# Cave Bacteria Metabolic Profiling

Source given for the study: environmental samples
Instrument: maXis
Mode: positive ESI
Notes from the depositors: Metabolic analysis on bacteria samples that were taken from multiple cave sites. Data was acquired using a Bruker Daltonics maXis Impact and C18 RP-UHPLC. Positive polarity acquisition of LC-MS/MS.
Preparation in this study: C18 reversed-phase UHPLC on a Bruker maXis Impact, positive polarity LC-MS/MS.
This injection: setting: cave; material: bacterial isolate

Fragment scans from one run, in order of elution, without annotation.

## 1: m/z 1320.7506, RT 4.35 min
197.1279	12
296.1963	19
326.2018	9
342.1793	10
383.2231	9
395.2628	16
455.2644	13
583.3218	34
584.3243	10
827.4293	9
849.5177	11
926.4951	61
927.4954	37
928.5009	11
977.5771	15
978.5721	20
979.5835	11
1320.7500	100

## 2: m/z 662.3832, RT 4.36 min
120.0809	26
169.1332	57
197.1283	66
199.1080	65
217.1328	27
227.1028	70
229.1178	36
229.1535	26
230.1142	27
245.1274	27
296.1954	68
342.1797	44
344.1814	100
345.1832	31
395.2631	23
455.2635	38
583.3206	34
584.3229	28

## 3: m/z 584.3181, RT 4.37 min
116.0704	27
120.0832	8
183.1497	47
184.1517	9
211.1435	33
215.1411	10
227.1016	8
229.1548	27
231.1235	100
232.1255	21
244.1285	8
245.1159	8
259.1169	28
263.1380	25
326.2076	16
356.1706	10
360.1906	30
558.0148	15

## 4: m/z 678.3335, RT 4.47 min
116.0699	16
183.1489	63
184.1498	14
211.1434	65
212.1463	8
229.1544	28
240.0522	7
244.1280	7
258.0610	22
325.1393	100
326.1416	18
326.2057	32
327.2084	8
353.1350	54
354.1377	13
450.1840	12
451.1859	5
678.3291	5

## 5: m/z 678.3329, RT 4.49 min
116.0708	10
183.1492	55
184.1512	7
211.1436	67
212.1480	7
229.1540	17
240.0526	5
258.0616	20
325.1397	100
326.1412	21
326.2067	25
327.2092	7
353.1344	56
354.1378	11
450.1852	9
563.2688	5
564.2725	4
678.3345	4

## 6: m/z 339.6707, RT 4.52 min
116.0707	22
147.1151	9
167.0590	76
181.0768	11
185.0704	97
195.0548	23
199.0865	12
212.0782	16
213.0668	42
227.0817	9
231.1232	20
240.0509	19
257.0768	9
258.0606	88
294.1571	9
296.1002	31
325.1386	100
326.1398	24

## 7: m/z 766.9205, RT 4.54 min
169.1338	49
197.1275	17
199.1078	22
227.1021	43
229.1171	16
310.1388	37
342.1801	31
344.1807	76
381.2117	56
409.2071	100
410.2091	25
455.2641	25
480.2803	24
508.2749	62
509.2761	28
583.3219	61
584.3256	20
607.3435	18

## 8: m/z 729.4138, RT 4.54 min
120.0807	16
183.1120	23
195.1109	16
199.1072	41
200.1388	91
217.1332	18
227.1027	49
228.1331	30
229.1176	30
245.1270	24
342.1797	31
344.1794	100
345.1852	20
427.2682	19
455.2627	36
583.3205	68
584.3258	24
638.3481	34

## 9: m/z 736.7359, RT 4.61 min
110.0727	37
116.0707	40
183.1474	88
200.1397	54
201.1258	53
203.1007	41
211.1401	43
217.1325	55
229.1151	46
229.1535	69
244.1268	100
263.1463	41
314.1829	51
326.2062	76
327.2065	38
342.1808	40
344.1794	51
638.3445	42

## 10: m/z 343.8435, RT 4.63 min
84.0805	12
110.0713	100
111.0749	11
120.0785	11
129.1031	19
130.0863	21
136.0744	11
147.1118	9
177.1046	9
184.1455	12
188.1410	14
207.1273	11
223.1204	10
231.1293	10
240.1244	9
244.1664	35
266.1604	15
275.1581	9

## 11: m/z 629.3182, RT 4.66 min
183.1485	68
184.1522	16
188.0451	14
206.0568	30
211.1437	60
212.1474	22
215.1354	14
229.1533	26
230.1127	26
244.1288	14
263.1404	17
273.1339	100
274.1354	28
301.1284	78
302.1303	20
326.2045	29
398.1808	15
399.1813	18

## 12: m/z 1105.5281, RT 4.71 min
129.1038	3
227.1019	3
230.1118	3
245.1133	3
261.1220	3
326.2042	4
342.1770	4
344.1820	12
365.2242	3
368.1911	3
561.2395	3
583.3199	5
585.3137	4
828.4237	3
926.4951	6
927.5095	3
1084.5474	5
1105.5276	100

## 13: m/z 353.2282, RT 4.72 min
84.0442	13
98.0640	14
110.0695	22
116.0685	14
120.0441	17
120.0839	16
129.0686	19
129.1014	26
130.0649	21
178.1261	18
185.0704	13
189.0953	20
196.1045	13
220.1688	14
238.0994	20
241.0456	13
330.9630	14
353.2277	100

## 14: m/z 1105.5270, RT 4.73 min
227.0987	13
229.1537	7
230.1120	6
245.1176	7
316.1826	8
337.2211	9
344.1792	15
455.2604	9
583.3250	15
584.3152	7
627.3534	6
746.3296	7
775.3014	6
776.3243	7
777.4226	7
926.4885	7
1032.5986	7
1105.5269	100

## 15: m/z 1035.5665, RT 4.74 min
211.1438	9
229.1523	13
230.1142	11
245.1134	100
246.1157	13
308.1977	6
342.1810	8
355.1568	9
395.2599	6
455.2645	8
583.3198	28
584.3201	14
638.3477	22
827.4286	20
828.4345	11
935.5442	7
1032.6039	17
1033.5990	10

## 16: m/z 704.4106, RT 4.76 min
156.0764	8
169.1348	10
183.1475	12
197.1268	8
229.1571	15
252.1484	74
253.1529	22
365.2320	55
366.2356	13
393.2262	59
394.2284	11
462.2812	9
561.3499	20
562.3559	9
589.3467	34
590.3491	14
607.3569	11
704.4104	100

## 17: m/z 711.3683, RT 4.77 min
120.0814	9
129.1003	8
136.0771	8
169.1032	8
183.1499	13
211.1421	8
229.1539	30
244.1318	11
245.1236	8
247.1174	20
263.1408	8
275.1115	26
353.2257	15
372.1616	9
381.1307	100
382.1316	17
440.2925	7
521.2297	9

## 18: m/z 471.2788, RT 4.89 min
110.0961	16
155.1188	9
167.1190	14
195.1138	16
199.1072	6
201.1217	6
213.1243	11
217.1341	7
223.1802	32
229.1527	10
269.1856	81
270.1865	12
312.1898	100
313.1931	18
326.2067	28
327.2091	8
354.1999	9
358.1987	9

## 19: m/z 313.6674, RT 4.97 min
116.0695	23
131.0909	10
137.1005	7
146.0345	9
159.0806	9
166.1202	8
188.0444	51
188.0999	8
190.0806	10
205.0701	18
206.0567	50
217.0694	13
231.1239	47
238.0989	9
273.1330	100
273.1823	10
274.1361	19
301.1248	25

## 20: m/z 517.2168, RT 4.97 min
84.0807	8
110.0693	12
146.0346	6
164.0440	8
244.1647	7
257.1025	18
261.0760	22
262.0785	7
266.1608	7
275.1132	8
280.0914	6
307.0782	18
323.1589	6
346.6767	6
374.1592	100
375.1613	25
376.1607	6
383.1858	6

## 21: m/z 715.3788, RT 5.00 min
112.0878	17
129.1025	15
169.0801	14
183.1514	22
197.1277	15
209.1256	15
211.1401	17
213.1230	28
229.1322	44
244.1309	18
263.1388	44
264.1416	24
310.1874	18
326.1932	15
328.1982	21
360.1912	100
361.1912	41
697.3628	16

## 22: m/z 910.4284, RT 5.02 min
120.0831	3
129.1012	3
213.1608	4
217.1150	3
229.1561	3
244.1223	3
245.1169	3
296.1944	3
298.1493	3
383.2302	3
428.2058	3
488.2377	3
537.2439	3
649.3271	7
797.3496	6
798.3435	3
804.8057	3
910.4286	100

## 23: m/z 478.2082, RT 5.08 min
105.0334	100
106.0375	18
116.0703	26
146.0348	14
186.0977	11
212.1288	18
213.1297	9
231.1236	46
232.1273	14
239.0942	17
250.0611	35
259.1159	12
267.0877	27
268.0705	29
335.1485	96
336.1529	24
363.1397	9
478.2062	74

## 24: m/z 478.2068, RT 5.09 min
105.0342	100
106.0360	15
116.0709	22
124.0714	6
146.0324	6
212.1260	18
221.1343	6
231.1229	42
232.1288	6
239.0934	5
250.0615	7
259.1179	10
267.0853	19
268.0696	24
335.1487	78
336.1503	16
337.1566	6
478.2054	63

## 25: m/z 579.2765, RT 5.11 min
86.0986	8
110.0704	13
129.1005	9
138.0508	9
192.1048	9
195.1151	8
217.0953	10
229.1553	16
235.1080	10
255.1086	11
294.1232	8
335.1598	18
360.1911	8
382.1737	35
383.1691	8
432.2056	54
433.2019	12
579.2753	100

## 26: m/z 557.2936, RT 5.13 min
84.0818	17
117.0891	17
147.0741	19
169.0757	17
170.1143	22
183.1135	17
225.1219	16
229.1546	17
263.1389	94
264.1418	21
280.1412	85
295.1657	44
310.1523	18
327.1320	17
360.1913	100
361.1534	17
361.1926	30
557.2961	16

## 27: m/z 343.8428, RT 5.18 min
84.0479	18
110.0708	100
120.0803	34
122.0488	15
129.0994	22
153.1008	22
155.1094	15
177.1062	26
186.0870	19
207.1108	18
223.1548	15
227.0437	16
230.1542	21
244.1644	15
245.1303	19
266.1611	16
296.1573	17
341.1801	17

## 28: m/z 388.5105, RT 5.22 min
86.1105	13
102.0565	14
110.0724	13
121.0779	11
132.9545	11
147.1102	11
162.1008	11
167.0605	13
186.0749	12
187.1269	12
193.1154	11
200.2318	11
255.0568	12
262.1368	11
277.9778	11
280.1427	100
281.1442	21
308.1404	15

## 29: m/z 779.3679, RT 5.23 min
143.1116	3
171.0743	3
198.1243	3
213.0641	3
226.1182	16
280.1431	70
281.1463	13
282.1459	3
284.1213	4
308.1382	100
309.1386	19
310.1455	5
355.1604	3
357.1691	3
358.1815	3
455.2116	3
472.2399	11
568.2291	3

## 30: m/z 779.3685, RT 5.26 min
116.0696	6
129.1003	8
170.1396	6
185.0728	9
186.1250	6
219.2349	6
226.1181	11
229.1506	13
242.1517	6
244.1317	8
245.1396	7
280.1432	76
281.1465	18
289.1368	6
308.1379	100
309.1438	29
472.2373	13
762.3167	6

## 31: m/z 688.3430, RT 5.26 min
84.0479	14
116.0679	18
147.0789	17
183.1457	35
211.1423	64
215.1394	28
229.1579	16
316.0943	14
326.2047	32
335.1489	100
336.1528	31
361.1929	14
363.1433	45
460.1952	15
477.9878	16
540.0020	20
602.0216	18
622.0245	14

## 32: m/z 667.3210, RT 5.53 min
167.0593	3
185.0708	3
213.0648	4
229.1539	4
264.1123	100
265.1148	18
292.1069	90
293.1101	18
439.1752	2
622.0240	3

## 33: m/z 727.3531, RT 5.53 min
116.0709	16
183.1484	56
184.1448	8
211.1427	64
212.1465	9
229.1541	20
279.0851	8
289.0828	8
307.0812	11
326.2079	25
327.2051	6
374.1595	100
375.1634	18
402.1533	54
403.1512	11
474.0981	7
499.2061	11
500.2104	9

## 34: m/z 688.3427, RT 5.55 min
116.0713	5
183.1485	81
184.1509	6
211.1441	59
212.1460	5
229.1533	11
250.0595	9
268.0713	31
269.0744	5
326.2062	31
327.2084	5
335.1488	100
336.1541	19
363.1427	57
364.1456	13
460.1952	9
461.1989	5
573.2756	7

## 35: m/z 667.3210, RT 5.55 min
167.0598	5
183.1109	5
185.0668	4
195.0541	5
213.0660	4
230.1114	4
259.1261	4
260.1197	4
263.1354	8
264.1124	100
265.1160	26
292.1068	89
293.1116	17
360.1923	9
439.1799	5
558.0148	5
622.0280	24
623.0215	5

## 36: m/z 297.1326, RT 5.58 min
78.0469	10
88.0134	8
95.0854	8
105.0714	30
107.0862	12
118.0654	8
121.9610	8
127.0958	10
129.0461	11
129.0664	8
131.0840	11
133.0650	100
134.0696	24
145.1016	8
177.0190	10
194.1166	9
229.0519	8
282.0892	8

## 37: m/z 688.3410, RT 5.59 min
116.0730	16
183.1479	62
184.1510	12
211.1437	23
212.1482	13
229.1524	13
242.1177	8
250.0612	12
250.1193	9
268.0712	21
326.2051	21
335.1471	100
336.1533	19
363.1441	77
364.1450	25
460.1938	19
665.2632	8
682.7725	8

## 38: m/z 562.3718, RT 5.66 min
86.0970	14
123.1154	40
126.1050	9
149.0307	9
173.1314	9
197.0857	14
219.1738	26
220.1774	10
229.8829	8
284.1293	9
305.2080	15
306.2110	15
322.2355	14
362.2676	100
363.2694	37
364.1266	9
364.2679	12
562.3710	98

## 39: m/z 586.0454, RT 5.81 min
82.0643	14
116.0737	16
130.0823	20
136.9353	17
177.0613	15
183.1534	28
214.1117	13
271.1829	14
280.1425	17
308.1355	14
503.0488	19
515.2150	18
553.2006	15
558.0109	100
559.0118	27
565.2509	15
583.2526	26
586.0477	52

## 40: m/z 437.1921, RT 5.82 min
84.0843	6
101.0229	5
130.1640	5
148.1125	5
174.1271	5
187.1134	10
201.1724	6
229.0759	5
237.0933	6
260.0941	6
268.1148	5
270.1888	6
275.1027	5
288.1710	5
296.2783	6
298.1734	6
303.1192	18
437.1911	100

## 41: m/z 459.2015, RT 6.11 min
124.0598	5
135.1201	5
167.0594	15
172.9568	5
185.0702	23
195.0540	8
213.0662	20
221.0999	5
244.1541	5
248.1141	12
266.1279	100
266.1915	5
267.1294	20
268.1317	8
291.1684	5
294.1230	10
314.1242	9
358.1546	4

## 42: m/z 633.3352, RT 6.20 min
110.0737	7
116.0720	8
120.0848	7
181.1339	7
190.0067	7
213.0647	12
215.1368	11
229.1577	9
280.1440	100
281.1478	19
308.1382	71
309.1420	31
314.1607	7
371.1967	7
417.8962	7
437.1848	10
518.2689	8
604.2781	7

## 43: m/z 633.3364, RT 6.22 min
109.0978	7
110.0770	9
119.0849	7
125.0914	7
147.1151	7
167.0619	11
191.9983	7
217.1268	7
280.1432	100
281.1472	18
282.1559	8
308.1390	66
309.1412	17
310.2061	8
336.1507	7
372.6917	7
437.1930	19
462.7023	7

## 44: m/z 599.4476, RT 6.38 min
110.0743	8
138.0915	9
171.1237	8
178.0493	8
196.0796	10
243.1331	8
246.1273	9
283.1486	8
311.2176	100
312.2237	33
313.2104	8
331.1947	9
333.2014	23
345.1943	10
437.9885	8
556.2813	8
558.0107	12
597.3693	14

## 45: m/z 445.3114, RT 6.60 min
105.0704	9
107.0458	9
119.0827	11
126.9233	10
137.1028	9
153.1255	10
164.9196	9
178.0996	12
206.9964	10
217.1239	9
269.1182	10
334.1421	10
336.8545	9
393.2520	9
424.2072	10
428.1328	10
443.2305	12
445.3115	100

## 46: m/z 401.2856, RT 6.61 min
80.9463	7
114.9694	7
115.9609	25
117.9598	12
133.9728	10
147.1103	10
154.9610	6
157.0788	7
184.1129	7
243.2077	7
265.9460	7
272.9337	7
293.1781	7
353.9445	7
373.9691	7
399.1983	8
399.3084	10
401.2847	100

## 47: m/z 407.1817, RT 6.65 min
93.0786	11
95.0852	9
111.0539	9
120.0848	9
133.0616	10
136.0528	13
139.0766	8
149.0987	8
153.9925	9
165.0204	9
224.0470	14
260.1133	9
293.2036	14
296.1594	12
340.8467	10
341.2356	9
367.1826	10
407.1812	100

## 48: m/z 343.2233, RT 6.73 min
110.0736	12
135.0831	13
159.0104	12
163.1553	12
173.1317	12
175.1146	13
179.0859	17
184.1290	11
195.0806	16
221.1491	12
257.1404	11
280.2523	11
283.2588	19
300.2294	11
305.2720	11
323.2216	13
341.2049	21
343.2231	100

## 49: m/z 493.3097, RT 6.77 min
110.0674	9
123.0897	9
139.0437	7
188.8603	7
245.1364	6
286.0658	7
293.1388	7
316.0094	7
349.0048	7
350.1457	6
365.1412	6
371.1604	7
401.1603	12
414.9754	8
419.2014	6
420.1786	7
422.2102	8
493.3098	100

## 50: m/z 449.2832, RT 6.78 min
110.0715	7
111.0392	8
140.0675	10
195.9264	7
199.0803	6
214.9384	7
231.9398	6
236.1270	10
238.1289	6
336.1422	11
339.2738	7
341.2391	9
359.2486	9
383.1556	8
388.2415	25
419.1766	11
447.2923	6
449.2842	100

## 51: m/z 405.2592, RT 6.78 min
105.0684	11
120.9664	12
128.0589	13
133.0654	32
137.1098	15
140.0816	13
142.0577	17
168.1438	10
171.1418	10
193.1264	11
202.1575	12
273.1800	12
293.1330	15
343.2049	15
345.2052	11
359.2443	13
370.1938	11
405.2609	100

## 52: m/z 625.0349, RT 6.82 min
331.9534	3
393.9695	4
413.9768	3
415.9717	2
455.9850	3
475.9912	3
477.9872	6
540.0043	16
541.0067	4
558.0119	5
622.0276	100
623.0302	31

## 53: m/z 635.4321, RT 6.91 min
118.0914	3
123.0765	2
129.1026	2
184.1237	2
211.1453	3
235.0989	2
243.8405	2
276.8457	3
278.1536	2
294.1813	2
325.2109	2
343.2206	3
343.8992	2
345.1241	2
365.1323	10
366.1393	4
553.2896	3
635.4319	100

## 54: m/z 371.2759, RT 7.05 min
92.0588	7
93.0715	8
135.1194	8
167.0913	6
187.0046	6
195.1399	6
197.0980	6
200.8652	7
215.0317	6
253.0830	6
280.2127	6
283.2583	5
296.0012	5
313.9387	6
328.2349	10
337.9608	6
368.3337	6
371.2745	100

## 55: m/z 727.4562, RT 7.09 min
129.1003	2
148.0834	2
177.0586	2
183.1539	2
214.1146	2
233.2312	2
301.1402	6
317.2085	2
331.8098	3
337.1391	2
347.1691	2
352.1273	2
387.1307	2
440.2392	2
562.5244	2
573.3484	2
668.0499	2
727.4576	100

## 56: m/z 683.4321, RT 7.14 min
162.0828	6
170.0230	5
187.0726	6
214.0303	5
230.1053	5
233.1176	5
301.1367	7
323.2555	5
345.2534	5
405.1615	6
419.2260	7
422.2104	6
458.8495	5
488.2730	5
494.1808	5
557.1207	6
622.0101	6
683.4313	100

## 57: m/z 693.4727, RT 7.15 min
87.0668	4
95.0814	3
127.0354	4
133.0876	4
136.9307	4
142.0460	3
149.0211	3
300.9740	3
301.1364	7
325.2098	4
373.1218	3
385.1739	3
387.1701	3
447.2572	4
598.1761	5
622.0240	4
675.9960	3
693.4733	100

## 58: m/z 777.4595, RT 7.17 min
85.0286	9
99.0465	8
109.0275	8
109.1020	12
127.0405	17
145.0488	9
155.1076	24
207.2094	14
225.2194	10
229.1431	100
230.1459	20
257.1417	9
299.1485	7
299.2568	8
369.2618	18
373.1839	22
387.2721	13
387.3221	8

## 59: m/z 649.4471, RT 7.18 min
116.9257	2
165.1904	2
184.0728	3
215.0465	2
238.1199	2
244.1279	4
251.1201	2
277.2233	2
301.1444	2
311.1873	3
314.2137	2
327.2303	4
371.1815	2
371.2620	2
419.1611	2
420.2035	2
611.0844	2
649.4464	100

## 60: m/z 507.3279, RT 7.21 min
93.0475	3
93.0686	4
101.0749	4
110.0362	3
142.0579	4
145.1065	3
155.0674	4
155.0872	3
162.9117	3
186.0952	3
230.1272	3
243.1241	3
272.0052	3
301.1395	3
327.2238	3
381.1877	4
407.1734	3
507.3257	100

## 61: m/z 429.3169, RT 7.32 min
109.0645	6
129.0935	6
156.0193	5
158.9614	6
165.1264	6
177.0560	7
184.9012	5
203.1422	5
211.0397	5
245.1894	5
309.7755	7
315.1620	6
324.3233	14
326.3434	5
390.4425	6
409.1812	5
415.1415	5
429.3174	100

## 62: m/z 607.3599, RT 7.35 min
128.0634	6
133.0875	7
151.1494	6
155.0097	8
211.1309	25
253.0925	6
273.1374	6
282.2789	6
301.1389	23
305.2492	9
323.2507	7
327.2281	100
328.2321	22
329.2422	7
345.2350	13
347.1173	6
365.1339	6
605.4246	9

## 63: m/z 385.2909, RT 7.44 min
144.0643	4
158.0994	4
169.0550	4
181.0216	4
239.1761	4
270.1202	4
284.0255	4
284.8502	5
294.0040	4
294.0586	4
295.0615	4
301.1187	4
311.2538	4
323.1590	4
324.3324	7
327.2290	23
328.2287	7
385.2907	100

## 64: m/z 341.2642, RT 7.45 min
105.0343	16
107.0479	7
110.0674	9
116.9665	10
125.1048	11
133.0967	8
164.1139	7
165.0830	8
170.0178	8
180.1481	8
187.9600	8
241.0766	12
264.0714	8
292.2106	8
299.1008	9
301.1414	10
317.0493	10
341.2641	100

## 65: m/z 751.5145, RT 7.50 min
89.0571	3
118.9744	2
145.0658	2
177.1143	4
183.0626	3
195.0817	2
243.1396	4
245.9060	3
319.2299	2
327.2328	4
413.2486	3
447.2615	2
451.2449	3
452.7769	2
477.0677	2
532.2708	2
704.9675	2
751.5131	100

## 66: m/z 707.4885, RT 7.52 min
86.0976	2
133.0859	2
158.0819	1
166.9208	2
215.1310	2
217.1679	1
230.1513	1
247.1231	2
321.2399	2
327.2265	2
337.1393	1
366.2767	2
381.1430	1
390.2935	1
396.0796	2
563.5057	2
634.2968	2
707.4887	100

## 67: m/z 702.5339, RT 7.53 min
89.0596	77
95.0853	12
102.0726	12
133.0858	100
175.0940	13
177.1090	39
178.1174	21
191.1345	12
221.1382	26
265.1623	26
327.2248	20
328.2343	13
363.2776	12
371.2274	15
503.3038	63
563.5057	13
644.0007	12
702.5311	24

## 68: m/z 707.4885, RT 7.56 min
133.0830	7
136.0691	7
159.1308	7
216.0562	8
247.1293	7
270.1464	7
282.7239	7
288.9409	7
321.1718	7
321.2394	10
327.2254	16
346.2069	8
353.1913	7
405.2944	8
406.2874	8
503.0847	8
661.4512	9
707.4857	100

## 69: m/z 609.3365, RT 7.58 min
178.1303	2
186.0924	2
245.0743	1
250.1884	2
282.1893	2
291.2267	2
293.2099	2
299.1661	2
312.2821	2
321.2487	2
327.2287	11
328.2326	4
329.2327	2
336.1507	2
451.1977	2
452.1001	2
607.3167	1
609.3381	100

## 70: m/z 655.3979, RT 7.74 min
95.0892	7
103.0409	4
111.0477	4
188.0835	5
195.0956	5
229.1396	4
243.0806	5
259.1661	19
299.2579	5
323.1628	5
327.2263	5
328.2236	4
349.2466	4
413.1771	10
414.1809	6
483.2931	13
484.3089	6
655.3998	100

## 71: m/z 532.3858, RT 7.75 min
79.0547	19
88.0452	18
108.0849	23
111.0414	19
123.0832	19
144.0668	24
164.9261	18
201.0345	22
212.0257	17
286.1386	18
286.2309	18
289.2587	18
301.1500	27
318.6761	20
377.1682	18
488.2382	23
528.9376	16
532.3877	100

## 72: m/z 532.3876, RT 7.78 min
99.0845	29
121.0693	30
123.1163	24
144.0597	26
159.1209	27
199.1450	26
214.9183	25
247.2090	30
250.1761	25
253.0421	25
329.1181	26
330.2369	25
359.2039	34
382.2850	25
423.9320	28
425.3410	25
514.1710	26
532.3905	100

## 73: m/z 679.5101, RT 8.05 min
226.1402	2
305.2440	11
306.2537	3
327.2249	2
336.1401	2
349.2328	3
349.2691	7
350.2658	3
351.2485	100
351.3116	3
352.2507	21
677.4760	12

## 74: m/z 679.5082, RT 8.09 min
305.2440	18
306.2459	3
349.2298	3
349.2682	6
351.2492	100
352.2524	20
353.2628	14
